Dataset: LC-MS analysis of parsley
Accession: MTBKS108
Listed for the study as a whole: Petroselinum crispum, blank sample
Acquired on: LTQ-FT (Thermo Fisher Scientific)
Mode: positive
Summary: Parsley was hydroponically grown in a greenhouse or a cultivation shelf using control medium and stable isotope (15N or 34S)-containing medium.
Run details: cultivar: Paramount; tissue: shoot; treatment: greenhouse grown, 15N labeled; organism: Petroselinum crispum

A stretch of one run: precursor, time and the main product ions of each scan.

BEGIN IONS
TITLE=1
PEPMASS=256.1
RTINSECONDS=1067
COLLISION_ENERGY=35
83.9 48
119.0 56
121.0 99
124.0 642
130.0 384
131.1 244
150.2 60
153.9 147
156.1 55
164.2 58
172.0 70
181.1 44
182.2 62
183.1 48
185.3 65
192.2 48
196.2 53
197.2 77
200.0 59
202.4 58
210.0 96
211.2 184
212.1 307
214.1 99
215.0 121
219.3 44
220.2 162
221.1 128
226.1 58
227.4 48
228.2 177
237.4 201
238.2 999
239.1 630
247.1 92
256.1 48
END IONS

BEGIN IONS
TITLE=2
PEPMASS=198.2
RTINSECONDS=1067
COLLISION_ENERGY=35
67.0 172
68.9 409
70.9 111
71.9 242
78.9 175
81.0 569
82.0 45
83.0 999
85.3 61
86.1 186
88.0 54
93.0 228
95.0 404
96.1 70
96.9 816
98.9 48
100.0 259
107.0 501
109.0 100
110.2 80
111.0 323
114.1 268
121.1 466
124.3 51
125.0 221
128.1 314
135.0 168
138.1 65
139.1 90
142.0 68
156.1 244
156.9 89
163.0 291
180.0 556
181.0 48
198.2 54
END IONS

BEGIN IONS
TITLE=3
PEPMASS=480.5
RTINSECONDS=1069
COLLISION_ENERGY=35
246.3 182
302.4 150
303.5 276
305.0 133
309.1 260
317.8 173
332.3 142
347.1 109
350.1 585
350.9 197
352.2 77
361.1 101
373.9 101
376.3 133
383.3 79
384.4 269
388.1 326
405.0 214
417.9 69
434.1 230
435.1 125
436.0 132
462.2 999
END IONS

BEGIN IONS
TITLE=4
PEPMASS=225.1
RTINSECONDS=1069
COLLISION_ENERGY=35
86.9 30
99.0 30
105.1 123
111.0 30
115.0 44
117.0 19
121.1 36
122.9 14
126.9 13
133.1 40
135.1 17
137.0 33
139.1 39
141.0 15
145.0 15
147.0 48
150.9 32
155.2 38
161.1 37
163.1 57
165.1 67
169.1 32
177.0 37
179.1 213
181.2 36
183.0 87
183.9 160
189.1 124
195.1 29
197.0 262
205.1 30
207.0 999
208.0 88
209.0 357
211.0 34
216.3 14
END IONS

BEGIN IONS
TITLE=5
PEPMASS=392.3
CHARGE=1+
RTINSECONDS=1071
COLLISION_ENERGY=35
126.1 13
127.1 25
149.0 999
150.0 732
166.9 168
167.9 87
182.9 14
184.8 17
220.2 16
229.1 56
250.7 52
260.3 67
261.2 147
262.1 38
268.3 15
270.1 11
272.3 53
279.1 254
279.9 318
286.2 63
300.0 22
302.0 64
303.1 30
329.7 62
332.0 114
333.2 14
346.1 49
347.3 15
348.0 74
351.1 19
356.3 66
361.9 63
363.4 11
374.0 162
374.8 39
END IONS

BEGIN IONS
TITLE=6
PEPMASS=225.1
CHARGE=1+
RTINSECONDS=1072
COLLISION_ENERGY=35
81.0 35
97.1 26
99.1 20
100.1 22
104.9 60
109.1 15
111.1 32
113.1 24
115.0 19
121.0 26
123.0 24
127.0 50
137.1 33
138.9 18
141.1 25
147.1 73
148.9 27
151.1 48
153.0 20
155.1 23
161.0 47
163.0 40
165.0 119
169.2 16
177.2 42
179.1 214
181.2 20
183.0 94
184.0 99
189.1 111
195.1 18
197.0 274
207.0 999
208.3 92
209.1 361
211.2 30
END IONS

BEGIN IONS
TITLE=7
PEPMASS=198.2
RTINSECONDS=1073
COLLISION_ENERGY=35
67.0 140
69.0 431
70.8 170
72.0 133
79.0 179
80.9 540
81.9 46
83.0 999
84.3 61
84.9 60
86.0 221
93.0 377
95.0 503
96.0 86
97.1 817
100.0 356
107.1 475
109.0 118
111.0 376
114.0 350
121.1 614
123.0 89
124.0 103
125.1 177
128.0 173
135.0 143
139.1 65
142.0 105
151.9 69
153.1 44
156.1 154
157.0 58
163.1 246
170.2 51
180.0 637
181.1 124
END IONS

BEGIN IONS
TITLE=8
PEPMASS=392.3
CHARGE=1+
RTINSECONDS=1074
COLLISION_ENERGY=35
113.0 21
149.0 999
149.9 318
166.9 171
168.0 51
180.2 13
211.2 15
213.8 18
245.0 15
249.3 21
259.8 90
261.5 75
265.4 15
268.9 22
279.0 221
280.1 56
284.0 19
285.0 19
287.8 41
301.7 14
304.1 17
332.9 13
346.0 21
347.2 29
355.9 51
374.4 67
375.1 15
END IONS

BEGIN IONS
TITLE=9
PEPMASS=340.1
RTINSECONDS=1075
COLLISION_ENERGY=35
132.2 11
157.0 74
171.0 58
174.9 508
177.2 29
178.1 64
188.9 290
200.9 18
218.2 24
221.5 13
223.1 17
265.0 11
273.0 10
278.9 15
280.1 32
287.0 168
294.2 42
295.2 16
296.0 30
299.0 15
302.5 12
303.2 11
304.3 141
305.1 61
322.1 999
323.0 50
331.0 17
340.5 16
END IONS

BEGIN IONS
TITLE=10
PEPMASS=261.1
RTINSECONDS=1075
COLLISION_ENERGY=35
99.0 13
131.0 999
145.0 11
147.0 38
171.1 15
177.0 14
185.3 15
189.0 13
193.0 11
198.9 11
201.0 17
205.2 25
207.1 13
215.0 80
217.1 20
219.2 22
224.7 26
225.4 13
233.2 20
243.0 269
END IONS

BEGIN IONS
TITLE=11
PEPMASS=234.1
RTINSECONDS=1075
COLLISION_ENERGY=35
95.1 31
105.0 191
120.9 40
122.0 391
126.8 29
130.0 57
138.1 29
141.1 37
143.7 35
146.0 34
148.1 173
149.1 26
151.8 24
153.3 34
161.1 26
171.0 90
171.8 67
173.1 29
174.0 94
177.2 98
180.0 24
187.9 449
189.3 113
190.0 323
191.7 180
192.9 154
198.1 98
199.1 31
206.1 191
210.3 62
213.3 37
216.1 999
217.3 180
219.8 71
224.7 77
234.2 124
END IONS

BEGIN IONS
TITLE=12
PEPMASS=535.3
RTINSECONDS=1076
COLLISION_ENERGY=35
249.1 28
253.0 15
265.2 31
267.1 157
281.1 379
283.0 22
298.8 39
315.4 14
340.6 12
355.0 46
400.9 31
420.4 11
453.8 10
490.3 10
516.8 16
519.3 999
END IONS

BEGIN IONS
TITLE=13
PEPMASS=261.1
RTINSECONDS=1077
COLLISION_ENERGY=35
130.9 999
147.0 31
163.0 11
171.0 12
172.9 18
189.1 20
197.0 10
201.2 16
215.1 116
217.0 19
219.3 13
225.1 19
233.1 19
243.0 251
END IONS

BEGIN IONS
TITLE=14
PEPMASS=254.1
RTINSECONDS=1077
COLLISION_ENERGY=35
93.2 35
95.0 87
109.2 93
112.2 35
120.4 30
122.9 77
123.7 35
125.3 30
128.0 37
130.8 26
138.1 75
139.2 30
163.1 28
165.2 123
169.3 32
170.0 24
171.9 37
173.8 21
176.0 24
184.2 21
190.0 76
194.2 215
204.2 28
205.9 37
208.0 125
208.9 231
210.0 451
210.8 52
211.9 26
212.7 211
219.0 460
224.2 24
226.2 145
231.1 28
236.1 706
236.8 999
END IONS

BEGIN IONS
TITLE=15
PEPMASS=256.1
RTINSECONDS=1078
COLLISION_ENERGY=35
81.0 38
94.9 41
96.8 51
105.8 57
124.0 437
130.1 756
142.1 90
154.1 74
157.2 100
162.2 112
168.1 173
177.2 179
189.0 82
190.1 60
192.0 47
193.0 58
196.2 46
197.0 71
198.8 45
200.3 41
204.1 74
208.4 96
210.0 240
212.1 210
213.0 55
214.0 102
214.9 286
220.1 135
226.2 103
228.0 115
229.6 94
237.1 88
238.0 999
239.0 870
247.3 84
256.5 43
END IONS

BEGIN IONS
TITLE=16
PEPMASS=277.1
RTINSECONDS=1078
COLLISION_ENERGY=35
115.0 24
161.0 28
167.0 11
177.1 21
185.1 16
193.2 16
202.7 32
213.0 23
215.1 24
217.1 34
218.2 18
221.2 24
229.0 34
231.0 241
235.1 999
236.0 24
239.9 11
246.9 16
249.0 58
258.5 102
259.2 271
261.8 13
END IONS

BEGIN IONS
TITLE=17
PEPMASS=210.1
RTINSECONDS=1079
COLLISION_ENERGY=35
175.0 51
192.8 999
END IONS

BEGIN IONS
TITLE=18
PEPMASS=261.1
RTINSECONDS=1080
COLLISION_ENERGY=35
85.1 13
130.9 999
147.0 15
189.1 13
215.1 56
219.0 14
225.1 14
232.9 16
243.1 209
END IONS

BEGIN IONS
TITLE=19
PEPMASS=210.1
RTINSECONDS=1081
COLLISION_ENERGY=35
175.0 54
192.8 999
END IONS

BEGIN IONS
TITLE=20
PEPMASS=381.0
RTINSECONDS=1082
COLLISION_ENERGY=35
131.1 98
157.9 25
163.1 43
191.0 16
201.1 407
207.1 21
210.2 55
219.0 400
237.0 33
247.0 24
251.2 17
252.2 16
265.0 92
274.7 46
277.2 58
278.9 17
287.7 16
290.0 22
291.0 237
300.0 16
303.0 15
317.1 14
319.0 384
321.0 143
334.8 109
335.4 22
337.1 64
339.6 24
344.8 112
345.5 70
351.3 37
353.2 59
362.0 90
362.9 999
363.6 26
365.1 48
END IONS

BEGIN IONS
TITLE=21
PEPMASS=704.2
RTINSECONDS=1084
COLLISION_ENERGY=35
201.2 31
209.3 106
219.0 215
243.1 44
251.3 206
269.0 42
287.1 46
302.8 46
329.2 160
347.1 237
364.7 999
451.0 204
520.9 616
541.0 130
668.7 152
686.6 121
END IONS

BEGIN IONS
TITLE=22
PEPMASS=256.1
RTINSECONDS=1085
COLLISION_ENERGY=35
80.9 22
95.9 25
97.1 36
109.1 23
111.0 27
111.9 38
124.1 249
130.2 241
134.9 69
136.2 54
141.1 46
151.1 33
152.0 32
156.3 53
157.1 73
164.1 58
165.8 29
170.5 27
174.2 35
181.9 37
191.2 30
196.1 65
197.2 31
209.1 35
210.3 114
211.3 43
212.2 201
215.0 186
220.3 51
221.2 62
226.0 25
228.2 52
233.4 22
238.2 999
239.0 556
241.2 32
END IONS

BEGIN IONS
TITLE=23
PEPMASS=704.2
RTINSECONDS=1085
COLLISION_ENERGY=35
219.1 222
251.0 152
258.8 55
286.9 375
305.0 147
311.5 38
343.1 34
347.2 272
364.9 999
365.6 20
414.9 34
450.9 173
456.8 90
503.0 34
518.4 41
519.8 41
520.6 446
521.2 20
527.0 30
538.4 66
552.4 34
555.8 59
588.2 45
613.9 80
614.7 165
615.7 44
649.4 68
650.7 90
667.4 98
668.5 249
685.7 57
END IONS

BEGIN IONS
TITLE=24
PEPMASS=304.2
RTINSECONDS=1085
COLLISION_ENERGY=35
113.1 39
141.0 118
142.2 43
163.9 52
169.2 56
172.0 62
187.1 63
198.0 60
199.1 125
202.0 44
203.0 194
209.2 61
215.4 50
218.0 60
220.3 61
227.9 118
238.2 81
240.7 45
242.0 48
244.2 88
245.0 77
246.0 67
255.9 37
257.9 328
259.0 78
259.8 45
263.0 184
267.2 95
273.8 144
275.7 41
276.5 46
277.2 59
284.7 179
286.2 964
287.0 999
288.9 107
END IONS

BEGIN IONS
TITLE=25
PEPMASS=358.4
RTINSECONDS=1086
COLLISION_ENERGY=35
102.0 23
106.1 21
120.0 32
160.8 15
176.9 12
195.3 19
267.7 36
270.0 18
286.4 24
298.3 30
299.5 25
312.5 19
314.5 42
340.4 999
341.3 70
344.3 15
358.7 12
END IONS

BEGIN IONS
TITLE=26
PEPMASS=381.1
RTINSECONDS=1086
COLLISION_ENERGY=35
130.9 49
143.1 37
163.3 22
183.2 82
184.1 26
189.0 31
201.0 353
207.3 46
212.1 19
215.4 15
219.0 303
231.9 22
233.2 11
246.9 57
251.2 27
261.1 24
265.0 170
268.1 24
275.1 16
277.1 16
281.2 39
284.8 16
291.1 205
297.6 21
316.9 23
319.0 554
322.9 54
333.0 14
335.2 58
337.3 139
344.7 153
349.1 23
351.1 64
353.3 46
363.0 999
365.2 14
END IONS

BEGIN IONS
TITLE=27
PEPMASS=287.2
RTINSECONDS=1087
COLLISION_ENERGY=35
125.0 999
137.1 17
141.0 14
144.8 26
153.0 14
157.0 17
159.2 11
161.2 11
163.2 13
165.0 19
175.0 29
177.3 19
185.0 26
187.1 53
188.8 21
191.3 15
197.1 30
199.2 62
201.0 14
202.3 22
203.0 290
206.2 50
217.1 13
223.2 30
225.0 64
227.1 27
232.9 11
239.1 15
241.1 167
243.1 29
245.0 26
259.0 38
268.5 60
269.2 280
278.0 19
287.1 30
END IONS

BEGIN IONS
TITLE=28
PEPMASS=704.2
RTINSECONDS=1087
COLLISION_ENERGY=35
205.3 127
219.1 498
269.0 125
272.9 67
285.2 54
287.2 327
303.1 107
304.9 75
322.3 144
329.3 153
347.0 220
364.3 158
365.0 999
381.7 85
414.9 161
433.3 59
451.0 122
492.8 89
504.8 67
520.8 499
570.1 64
605.7 50
614.5 50
633.2 189
659.8 58
666.9 101
669.2 119
END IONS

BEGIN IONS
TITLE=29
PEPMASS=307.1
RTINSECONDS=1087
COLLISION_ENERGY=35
119.1 17
126.9 11
130.9 999
145.0 101
148.9 17
153.0 14
173.0 14
177.0 35
200.8 12
209.3 13
219.1 12
221.2 14
225.2 18
229.4 15
232.9 17
237.2 13
242.9 34
245.0 41
247.1 45
259.1 11
261.1 133
263.1 19
265.3 15
271.1 66
277.2 28
278.7 27
289.1 711
307.1 11
END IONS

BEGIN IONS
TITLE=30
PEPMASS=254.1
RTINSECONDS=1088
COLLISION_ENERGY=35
84.9 31
92.3 33
95.2 26
110.8 129
121.0 31
121.9 28
122.8 173
124.1 37
128.1 57
131.1 141
132.1 49
139.9 128
150.0 26
154.2 66
162.9 71
164.0 26
167.8 62
179.2 56
182.1 102
182.8 99
190.1 51
192.0 26
198.1 63
201.1 25
205.9 24
208.2 111
209.1 124
210.0 226
212.9 329
218.9 679
226.3 183
235.1 68
236.1 940
236.9 999
240.3 41
245.1 164
END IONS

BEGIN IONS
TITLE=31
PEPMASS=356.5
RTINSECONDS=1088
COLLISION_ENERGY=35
116.8 26
131.2 43
140.8 29
147.9 13
154.1 18
161.4 34
162.9 21
175.0 24
177.1 106
179.1 37
189.1 33
193.1 44
212.1 23
265.6 14
267.3 23
271.0 23
285.2 16
286.1 14
293.6 14
296.5 82
298.3 16
310.2 105
311.3 17
312.4 58
314.4 122
315.2 162
315.8 17
320.6 73
327.1 81
328.1 74
329.2 23
338.3 999
339.1 96
340.3 34
342.2 51
356.4 22
END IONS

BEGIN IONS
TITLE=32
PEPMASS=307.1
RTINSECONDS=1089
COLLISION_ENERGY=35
126.9 29
131.0 999
144.9 90
149.0 18
167.1 11
173.1 11
176.9 37
185.1 12
187.1 16
201.0 12
208.9 12
217.4 13
218.8 17
229.3 16
231.2 11
241.3 20
243.1 29
246.9 21
261.1 83
263.2 16
271.3 31
276.9 15
279.1 23
288.5 50
289.2 626
END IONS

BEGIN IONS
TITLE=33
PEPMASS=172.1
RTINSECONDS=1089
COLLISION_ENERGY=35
72.0 63
74.0 43
88.0 32
89.0 82
95.8 37
99.8 69
102.1 57
110.1 37
112.0 58
116.0 97
124.2 86
126.0 257
128.0 63
130.2 40
130.9 116
135.2 109
136.1 35
141.0 40
144.1 153
145.5 46
149.5 56
154.0 999
160.6 105
163.2 50
END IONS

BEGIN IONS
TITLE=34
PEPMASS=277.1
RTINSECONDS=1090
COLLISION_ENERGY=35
147.0 15
149.1 14
151.1 12
161.1 23
167.1 15
177.1 18
179.0 17
193.0 19
199.0 12
203.1 13
207.0 18
212.8 16
215.2 24
217.2 24
231.0 180
235.2 999
241.2 34
249.1 21
259.1 278
261.4 11
END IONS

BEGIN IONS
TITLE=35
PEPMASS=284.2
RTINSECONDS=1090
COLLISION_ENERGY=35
93.0 13
95.0 121
97.0 16
105.0 131
109.2 24
110.0 17
113.2 14
121.0 32
123.1 19
126.8 72
135.1 82
137.0 18
143.0 33
145.0 15
163.2 14
166.2 20
167.1 22
177.1 36
180.9 21
189.1 17
194.5 13
196.2 23
213.2 25
214.2 13
230.7 314
237.9 62
239.1 44
242.1 76
243.0 26
248.0 348
249.0 999
255.9 52
265.9 334
266.7 44
267.9 28
270.1 318
END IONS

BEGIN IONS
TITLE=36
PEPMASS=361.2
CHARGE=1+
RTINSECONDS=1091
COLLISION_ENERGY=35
162.9 73
184.9 46
198.2 93
199.1 75
210.9 37
220.9 48
226.9 48
233.1 28
238.2 52
245.2 35
257.2 57
260.2 28
261.2 25
269.1 200
271.1 75
271.8 27
273.1 62
285.6 45
290.0 118
298.4 36
299.0 34
301.0 609
302.3 82
307.9 244
310.9 39
313.1 86
314.9 109
317.1 171
324.8 576
325.8 999
329.2 32
330.8 145
333.0 31
342.9 447
343.7 601
354.1 34
END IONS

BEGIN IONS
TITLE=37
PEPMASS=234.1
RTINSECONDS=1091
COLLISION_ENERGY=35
78.1 27
104.9 244
108.0 19
115.0 27
122.0 333
143.9 26
144.9 31
146.1 26
147.0 45
148.0 107
148.9 49
157.2 24
159.1 64
163.9 35
171.1 31
171.9 20
173.2 61
174.0 26
178.1 142
187.8 205
189.1 135
189.9 247
191.3 39
192.9 313
198.2 69
199.1 26
203.4 135
204.4 41
205.1 32
206.1 290
210.9 24
213.3 104
216.0 999
217.1 291
224.5 26
227.8 30
END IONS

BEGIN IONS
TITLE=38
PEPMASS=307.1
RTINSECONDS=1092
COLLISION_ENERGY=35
131.0 999
133.0 11
145.1 71
177.0 43
205.2 12
211.0 12
245.1 39
247.0 25
261.1 67
263.1 11
271.2 28
278.9 11
289.0 461
END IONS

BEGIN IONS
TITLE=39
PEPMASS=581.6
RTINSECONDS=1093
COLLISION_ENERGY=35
262.8 103
289.3 95
329.2 237
345.1 58
369.1 111
383.1 96
401.0 171
402.9 133
404.9 999
407.1 315
418.8 88
447.1 111
451.2 110
476.0 103
517.0 87
521.1 212
564.2 88
565.2 184
END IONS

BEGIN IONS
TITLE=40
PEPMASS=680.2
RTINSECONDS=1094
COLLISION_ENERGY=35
255.2 384
269.3 100
286.8 143
299.1 213
304.7 93
313.2 55
320.8 113
322.2 233
338.9 80
364.7 763
434.8 93
471.0 348
473.0 487
496.8 105
512.9 117
530.4 358
546.1 80
549.5 99
643.3 92
662.2 999
663.0 252
END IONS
